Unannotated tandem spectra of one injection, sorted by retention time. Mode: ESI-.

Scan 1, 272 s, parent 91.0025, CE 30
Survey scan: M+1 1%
Ion m/z	Relative
52.7295	87
70.7728	92
88.1227	100

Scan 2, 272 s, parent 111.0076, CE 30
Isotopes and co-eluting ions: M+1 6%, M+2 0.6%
Ion m/z	Relative
55.0176	28
83.0126	100
111.0076	18

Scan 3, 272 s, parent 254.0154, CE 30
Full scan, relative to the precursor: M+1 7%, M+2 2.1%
Ion m/z	Relative
61.9870	100

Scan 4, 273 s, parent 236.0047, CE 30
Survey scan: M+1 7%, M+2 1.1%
Ion m/z	Relative
61.9871	100
142.9977	10

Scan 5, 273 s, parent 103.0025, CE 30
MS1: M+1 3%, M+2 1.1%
Ion m/z	Relative
59.0125	100
103.0027	5

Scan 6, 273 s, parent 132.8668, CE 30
Ion m/z	Relative
71.0124	1
72.9918	3
75.0075	4
115.0027	1
132.8669	100

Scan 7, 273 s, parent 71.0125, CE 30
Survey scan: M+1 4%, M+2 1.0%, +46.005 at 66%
Ion m/z	Relative
53.0020	10
68.9968	4
71.0126	100

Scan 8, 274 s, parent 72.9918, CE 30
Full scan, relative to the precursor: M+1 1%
Ion m/z	Relative
55.4428	3
69.1571	3
72.9918	100

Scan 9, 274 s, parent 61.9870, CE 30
Ion m/z	Relative
61.9870	100

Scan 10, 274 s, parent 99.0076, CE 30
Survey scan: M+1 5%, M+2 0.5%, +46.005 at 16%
Ion m/z	Relative
53.0021	4
71.0126	100
99.0076	10

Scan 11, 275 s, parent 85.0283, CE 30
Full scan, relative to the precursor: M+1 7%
Ion m/z	Relative
51.0354	16
55.0176	100
57.0333	76
85.0283	37

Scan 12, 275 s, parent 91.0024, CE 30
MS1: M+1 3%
Ion m/z	Relative
53.3170	88
54.9769	100
78.8201	83

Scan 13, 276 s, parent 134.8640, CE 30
Ion m/z	Relative
134.8643	100
134.8933	7
135.0500	1

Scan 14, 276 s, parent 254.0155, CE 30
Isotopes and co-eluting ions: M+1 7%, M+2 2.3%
Ion m/z	Relative
61.9871	100

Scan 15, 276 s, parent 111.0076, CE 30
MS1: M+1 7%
Ion m/z	Relative
55.0176	26
83.0126	100
111.0076	20

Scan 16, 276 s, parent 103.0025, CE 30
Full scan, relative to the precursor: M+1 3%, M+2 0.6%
Ion m/z	Relative
59.0125	100
103.0025	5

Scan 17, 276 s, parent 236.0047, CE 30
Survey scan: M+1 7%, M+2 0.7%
Ion m/z	Relative
61.9870	100
142.9977	10

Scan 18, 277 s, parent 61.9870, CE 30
Ion m/z	Relative
61.9870	100

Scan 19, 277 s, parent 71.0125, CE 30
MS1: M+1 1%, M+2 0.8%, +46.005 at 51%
Ion m/z	Relative
53.0020	10
68.9967	4
71.0126	100

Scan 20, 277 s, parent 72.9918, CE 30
Ion m/z	Relative
62.2809	2
63.6313	3
69.8017	3
72.9919	100

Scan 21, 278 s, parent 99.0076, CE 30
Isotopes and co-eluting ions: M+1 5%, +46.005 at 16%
Ion m/z	Relative
53.0020	4
71.0126	100
99.0076	11

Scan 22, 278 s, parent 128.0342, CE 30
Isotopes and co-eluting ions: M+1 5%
Ion m/z	Relative
82.0286	2
128.0343	100

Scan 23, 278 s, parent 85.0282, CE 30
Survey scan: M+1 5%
Ion m/z	Relative
53.9873	9
55.0176	100
57.0333	58
64.8903	9
85.0285	50

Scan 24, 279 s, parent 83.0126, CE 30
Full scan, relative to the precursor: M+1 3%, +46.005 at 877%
Ion m/z	Relative
55.0176	72
71.0123	3
71.0250	3
83.0126	100

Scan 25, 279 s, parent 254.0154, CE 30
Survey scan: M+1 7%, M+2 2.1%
Ion m/z	Relative
61.9870	100

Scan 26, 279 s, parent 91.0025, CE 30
Ion m/z	Relative
56.6615	100
84.4044	99
85.5183	94
88.9263	94

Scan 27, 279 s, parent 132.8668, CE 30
Ion m/z	Relative
71.0125	2
72.9918	2
75.0074	2
115.0027	3
132.8668	100

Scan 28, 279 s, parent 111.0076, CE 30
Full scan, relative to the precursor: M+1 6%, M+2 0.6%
Ion m/z	Relative
55.0176	30
83.0126	100
111.0078	19

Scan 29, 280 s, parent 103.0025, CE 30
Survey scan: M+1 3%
Ion m/z	Relative
59.0125	100
103.0025	6

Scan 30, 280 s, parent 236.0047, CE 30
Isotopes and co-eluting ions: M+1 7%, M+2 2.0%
Ion m/z	Relative
61.9870	100
142.9975	11

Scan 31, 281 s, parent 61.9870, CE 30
Ion m/z	Relative
61.9870	100

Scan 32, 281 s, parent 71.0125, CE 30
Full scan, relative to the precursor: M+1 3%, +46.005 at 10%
Ion m/z	Relative
53.0020	11
68.9969	4
71.0126	100

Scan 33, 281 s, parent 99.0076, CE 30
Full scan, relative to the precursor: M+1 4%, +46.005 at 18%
Ion m/z	Relative
53.0020	5
71.0126	100
99.0078	10

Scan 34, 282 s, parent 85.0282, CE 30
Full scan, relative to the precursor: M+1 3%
Ion m/z	Relative
55.0176	100
56.5966	6
57.0332	62
69.3391	8
81.5502	7
85.0283	39

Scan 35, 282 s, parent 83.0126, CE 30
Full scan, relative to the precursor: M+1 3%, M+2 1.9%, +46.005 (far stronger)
Ion m/z	Relative
55.0176	83
71.0126	10
83.0126	100

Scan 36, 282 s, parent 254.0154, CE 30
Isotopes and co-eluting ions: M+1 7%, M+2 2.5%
Ion m/z	Relative
61.9870	100

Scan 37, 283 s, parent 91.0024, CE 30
Ion m/z	Relative
52.3616	100
64.3493	99
66.4984	86
67.2987	93

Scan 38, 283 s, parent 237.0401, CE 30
Ion m/z	Relative
61.9871	63
112.9868	5
134.0363	63
137.0231	8
144.0008	4
149.0599	25
178.0265	67
193.0500	23
222.0168	14
237.0405	100

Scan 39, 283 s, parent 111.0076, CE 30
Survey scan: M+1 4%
Ion m/z	Relative
55.0176	28
83.0126	100
111.0077	17

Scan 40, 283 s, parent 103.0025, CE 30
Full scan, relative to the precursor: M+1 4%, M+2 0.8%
Ion m/z	Relative
59.0125	100
103.0026	7

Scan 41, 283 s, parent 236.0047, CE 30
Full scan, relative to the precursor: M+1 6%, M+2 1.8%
Ion m/z	Relative
61.9870	100
142.9976	11

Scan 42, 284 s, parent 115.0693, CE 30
Ion m/z	Relative
59.0126	4
71.0126	1
81.9020	1
87.0078	6
115.0694	100

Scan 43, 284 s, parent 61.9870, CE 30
Ion m/z	Relative
61.9870	100

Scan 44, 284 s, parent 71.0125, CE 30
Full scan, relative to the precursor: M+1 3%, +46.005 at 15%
Ion m/z	Relative
53.0020	11
68.9970	4
71.0126	100

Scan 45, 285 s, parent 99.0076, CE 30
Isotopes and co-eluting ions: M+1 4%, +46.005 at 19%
Ion m/z	Relative
53.0019	4
71.0126	100
99.0076	11

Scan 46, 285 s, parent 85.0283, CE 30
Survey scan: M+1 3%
Ion m/z	Relative
55.0176	100
55.4728	8
57.0333	51
67.5891	10
85.0282	44

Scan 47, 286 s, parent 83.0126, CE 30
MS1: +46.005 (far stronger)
Ion m/z	Relative
55.0176	81
55.2394	4
56.8884	3
64.4869	3
78.8705	3
79.7527	4
83.0126	100

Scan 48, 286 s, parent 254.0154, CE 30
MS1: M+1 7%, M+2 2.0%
Ion m/z	Relative
61.9871	100
213.9898	4

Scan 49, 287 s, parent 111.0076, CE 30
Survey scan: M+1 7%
Ion m/z	Relative
55.0176	27
83.0126	100
111.0076	19

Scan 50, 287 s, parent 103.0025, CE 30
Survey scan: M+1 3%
Ion m/z	Relative
59.0125	100
103.0026	6

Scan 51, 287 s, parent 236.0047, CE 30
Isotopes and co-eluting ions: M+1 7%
Ion m/z	Relative
61.9870	100
142.9977	11

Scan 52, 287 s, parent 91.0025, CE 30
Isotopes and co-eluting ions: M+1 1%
Ion m/z	Relative
54.3592	81
58.5440	96
73.8316	96
87.9132	100

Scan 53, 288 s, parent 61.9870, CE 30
Ion m/z	Relative
61.9870	100

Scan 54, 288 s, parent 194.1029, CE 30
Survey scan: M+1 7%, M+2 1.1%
Ion m/z	Relative
64.2352	93
88.7141	94
97.1305	100

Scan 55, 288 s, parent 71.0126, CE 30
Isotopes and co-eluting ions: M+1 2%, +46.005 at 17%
Ion m/z	Relative
53.0020	11
68.9970	4
71.0126	100

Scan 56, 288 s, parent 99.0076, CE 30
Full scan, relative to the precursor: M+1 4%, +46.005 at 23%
Ion m/z	Relative
53.0020	4
71.0126	100
99.0077	11

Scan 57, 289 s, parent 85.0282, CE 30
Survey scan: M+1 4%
Ion m/z	Relative
52.4717	10
55.0176	100
57.0333	62
85.0283	56

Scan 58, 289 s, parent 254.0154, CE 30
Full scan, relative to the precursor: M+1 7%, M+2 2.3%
Ion m/z	Relative
61.9871	100

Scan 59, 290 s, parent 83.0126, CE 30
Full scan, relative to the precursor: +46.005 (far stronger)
Ion m/z	Relative
55.0176	63
73.3595	5
83.0126	100

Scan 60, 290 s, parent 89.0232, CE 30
Ion m/z	Relative
59.0124	6
59.0728	4
60.9919	5
71.0124	4
89.0232	100

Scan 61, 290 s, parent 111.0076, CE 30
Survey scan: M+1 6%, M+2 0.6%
Ion m/z	Relative
55.0176	29
83.0126	100
111.0077	18

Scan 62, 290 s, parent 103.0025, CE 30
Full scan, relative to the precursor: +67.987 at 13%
Ion m/z	Relative
58.6693	3
59.0125	100

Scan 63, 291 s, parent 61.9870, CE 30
Ion m/z	Relative
61.9870	100

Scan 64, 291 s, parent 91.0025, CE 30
Ion m/z	Relative
59.4165	100
60.7056	98
69.5168	87
78.6447	95
83.4246	96
87.2642	89

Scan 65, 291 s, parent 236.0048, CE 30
Ion m/z	Relative
61.9871	100
142.9979	8

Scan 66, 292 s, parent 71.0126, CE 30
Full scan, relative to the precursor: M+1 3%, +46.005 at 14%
Ion m/z	Relative
53.0020	11
68.9969	4
71.0126	100

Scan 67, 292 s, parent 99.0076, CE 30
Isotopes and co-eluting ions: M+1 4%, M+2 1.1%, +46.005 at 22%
Ion m/z	Relative
53.0020	4
71.0125	100
99.0076	12

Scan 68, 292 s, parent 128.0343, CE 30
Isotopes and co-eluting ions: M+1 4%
Ion m/z	Relative
101.4945	1
128.0343	100

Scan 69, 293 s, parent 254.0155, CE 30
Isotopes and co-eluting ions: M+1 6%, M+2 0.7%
Ion m/z	Relative
61.9870	100
120.0442	3
136.0395	3
194.0453	10

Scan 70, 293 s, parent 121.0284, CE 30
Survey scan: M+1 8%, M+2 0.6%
Ion m/z	Relative
74.8967	2
85.0124	3
107.9762	2
121.0285	100

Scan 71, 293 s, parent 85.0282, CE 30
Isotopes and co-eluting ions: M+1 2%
Ion m/z	Relative
55.0177	100
55.2175	13
57.0334	76
59.5445	11
70.5240	10
70.6348	10
85.0284	55

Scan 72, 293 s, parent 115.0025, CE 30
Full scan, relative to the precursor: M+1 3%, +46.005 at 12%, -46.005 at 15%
Ion m/z	Relative
59.0126	24
71.0126	100
87.0077	53
115.0027	17

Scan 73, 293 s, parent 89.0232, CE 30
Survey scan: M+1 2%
Ion m/z	Relative
59.0127	6
61.7222	4
71.0129	8
89.0232	100

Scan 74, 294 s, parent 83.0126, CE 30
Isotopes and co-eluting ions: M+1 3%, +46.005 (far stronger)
Ion m/z	Relative
50.7844	5
55.0176	75
57.4742	6
59.1715	5
71.6000	7
83.0126	100

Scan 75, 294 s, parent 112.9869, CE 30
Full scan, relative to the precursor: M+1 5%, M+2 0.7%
Ion m/z	Relative
55.0180	18
72.9919	100
83.1284	20
112.9866	96

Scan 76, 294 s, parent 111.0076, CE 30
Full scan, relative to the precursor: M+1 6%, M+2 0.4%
Ion m/z	Relative
55.0176	27
83.0126	100
111.0077	18

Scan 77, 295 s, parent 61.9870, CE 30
Ion m/z	Relative
61.9870	100

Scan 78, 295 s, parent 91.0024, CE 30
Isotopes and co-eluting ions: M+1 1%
Ion m/z	Relative
54.6232	100
57.0058	81
58.4781	95
85.7804	93

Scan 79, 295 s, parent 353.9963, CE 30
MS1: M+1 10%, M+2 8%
Ion m/z	Relative
57.9744	41
161.9681	100

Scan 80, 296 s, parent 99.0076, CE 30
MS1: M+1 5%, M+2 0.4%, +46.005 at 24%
Ion m/z	Relative
53.0020	4
68.9968	2
71.0126	100
99.0078	12

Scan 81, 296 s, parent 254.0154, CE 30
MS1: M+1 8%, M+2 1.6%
Ion m/z	Relative
61.9871	100

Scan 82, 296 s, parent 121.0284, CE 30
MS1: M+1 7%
Ion m/z	Relative
53.4701	2
73.2796	2
93.0338	2
110.7336	2
121.0285	100

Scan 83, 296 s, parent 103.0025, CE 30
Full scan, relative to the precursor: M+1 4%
Ion m/z	Relative
59.0125	100
103.0026	6

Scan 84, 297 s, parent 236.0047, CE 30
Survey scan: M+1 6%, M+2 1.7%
Ion m/z	Relative
61.9871	100
121.0285	3
142.9976	10

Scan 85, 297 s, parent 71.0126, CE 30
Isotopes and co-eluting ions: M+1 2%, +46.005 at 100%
Ion m/z	Relative
53.0020	11
68.9968	4
71.0126	100

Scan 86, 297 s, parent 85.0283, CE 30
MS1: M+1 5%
Ion m/z	Relative
53.8901	11
55.0176	100
57.0332	46
61.6339	14
62.8520	15
63.6321	13
69.2234	11
85.0282	53

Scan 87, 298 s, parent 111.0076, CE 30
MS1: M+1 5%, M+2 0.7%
Ion m/z	Relative
55.0176	25
83.0126	100
111.0076	18

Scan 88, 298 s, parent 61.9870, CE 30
Ion m/z	Relative
61.9870	100

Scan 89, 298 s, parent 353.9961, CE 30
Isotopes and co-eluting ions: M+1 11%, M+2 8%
Ion m/z	Relative
57.9744	45
117.9782	2
161.9681	100

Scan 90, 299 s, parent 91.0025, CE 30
Ion m/z	Relative
62.8640	93
69.8882	100
72.3222	93

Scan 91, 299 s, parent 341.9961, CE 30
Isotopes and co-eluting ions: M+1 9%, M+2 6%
Ion m/z	Relative
57.9744	42
161.9681	100

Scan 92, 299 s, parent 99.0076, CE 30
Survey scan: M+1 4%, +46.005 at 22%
Ion m/z	Relative
53.0021	2
71.0126	100
99.0075	12

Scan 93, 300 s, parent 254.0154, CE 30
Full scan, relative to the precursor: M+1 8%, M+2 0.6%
Ion m/z	Relative
61.9871	100
214.1934	2

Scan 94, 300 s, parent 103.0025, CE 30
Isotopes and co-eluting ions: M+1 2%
Ion m/z	Relative
59.0126	100
103.0025	8

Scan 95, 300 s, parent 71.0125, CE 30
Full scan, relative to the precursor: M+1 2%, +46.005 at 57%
Ion m/z	Relative
53.0020	11
68.9969	4
71.0126	100

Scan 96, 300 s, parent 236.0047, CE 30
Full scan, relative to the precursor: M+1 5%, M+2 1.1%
Ion m/z	Relative
61.9871	100
142.9977	10

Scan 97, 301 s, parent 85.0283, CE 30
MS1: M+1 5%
Ion m/z	Relative
51.5191	17
51.7204	17
53.0219	17
55.0178	100
57.0333	69
57.3390	15

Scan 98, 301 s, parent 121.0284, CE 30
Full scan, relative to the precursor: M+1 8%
Ion m/z	Relative
53.2857	5
121.0284	100

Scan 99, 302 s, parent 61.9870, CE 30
Ion m/z	Relative
61.9870	100

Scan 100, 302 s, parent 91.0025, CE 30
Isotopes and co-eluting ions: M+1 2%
Ion m/z	Relative
55.4952	100
62.2002	71
75.7517	79

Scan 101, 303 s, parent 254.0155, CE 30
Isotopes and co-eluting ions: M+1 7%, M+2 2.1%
Ion m/z	Relative
61.9871	100

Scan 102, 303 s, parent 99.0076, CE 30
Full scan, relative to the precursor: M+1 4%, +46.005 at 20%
Ion m/z	Relative
53.0021	4
71.0126	100
99.0078	10

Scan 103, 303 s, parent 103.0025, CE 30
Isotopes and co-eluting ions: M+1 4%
Ion m/z	Relative
59.0125	100
103.0027	7

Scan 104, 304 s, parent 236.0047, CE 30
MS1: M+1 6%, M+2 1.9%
Ion m/z	Relative
61.9871	100
142.9977	10

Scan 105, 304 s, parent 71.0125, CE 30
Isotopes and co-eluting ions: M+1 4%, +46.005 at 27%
Ion m/z	Relative
53.0020	11
68.9970	4
71.0126	100

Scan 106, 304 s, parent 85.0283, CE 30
Ion m/z	Relative
54.2920	21
55.0177	100
57.0334	91
60.3379	22
60.5775	25
71.6306	21
85.0282	39

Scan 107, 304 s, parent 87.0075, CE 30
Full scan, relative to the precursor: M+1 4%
Ion m/z	Relative
59.0127	4
69.7725	2
72.9920	5
79.5921	2
87.0076	100

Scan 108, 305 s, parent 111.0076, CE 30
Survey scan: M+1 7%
Ion m/z	Relative
55.0176	27
83.0126	100
111.0077	17

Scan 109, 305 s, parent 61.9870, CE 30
Ion m/z	Relative
61.9870	100

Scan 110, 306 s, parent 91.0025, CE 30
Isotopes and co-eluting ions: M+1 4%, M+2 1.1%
Ion m/z	Relative
60.6534	100
66.5858	81
78.3757	84

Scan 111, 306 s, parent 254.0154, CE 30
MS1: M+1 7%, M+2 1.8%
Ion m/z	Relative
61.9870	100

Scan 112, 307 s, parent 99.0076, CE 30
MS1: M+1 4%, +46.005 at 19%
Ion m/z	Relative
53.0021	2
71.0126	100
99.0074	11

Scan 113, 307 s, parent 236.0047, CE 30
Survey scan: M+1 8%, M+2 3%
Ion m/z	Relative
61.9870	100
142.9976	11

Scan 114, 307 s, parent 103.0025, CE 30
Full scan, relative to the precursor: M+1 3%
Ion m/z	Relative
59.0126	100
103.0030	4

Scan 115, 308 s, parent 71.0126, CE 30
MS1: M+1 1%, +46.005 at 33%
Ion m/z	Relative
53.0020	10
68.9969	4
71.0126	100

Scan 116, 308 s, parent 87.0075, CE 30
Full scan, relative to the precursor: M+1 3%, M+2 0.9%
Ion m/z	Relative
51.9507	3
67.6396	3
87.0075	100

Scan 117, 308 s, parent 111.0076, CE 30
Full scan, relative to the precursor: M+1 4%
Ion m/z	Relative
55.0176	25
83.0126	100
111.0077	16

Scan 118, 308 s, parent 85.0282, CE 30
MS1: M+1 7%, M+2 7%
Ion m/z	Relative
55.0176	100
57.0331	52
61.6775	19
66.7454	25
76.2460	20
85.0279	44

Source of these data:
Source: Arabidopsis thaliana
Mass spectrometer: Thermo Q Exactive HF hybrid Orbitrap
Method: HILIC amide, negative mode
Material: plant tissue
Data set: Arabidopsis Nit1 knockout metabolomics
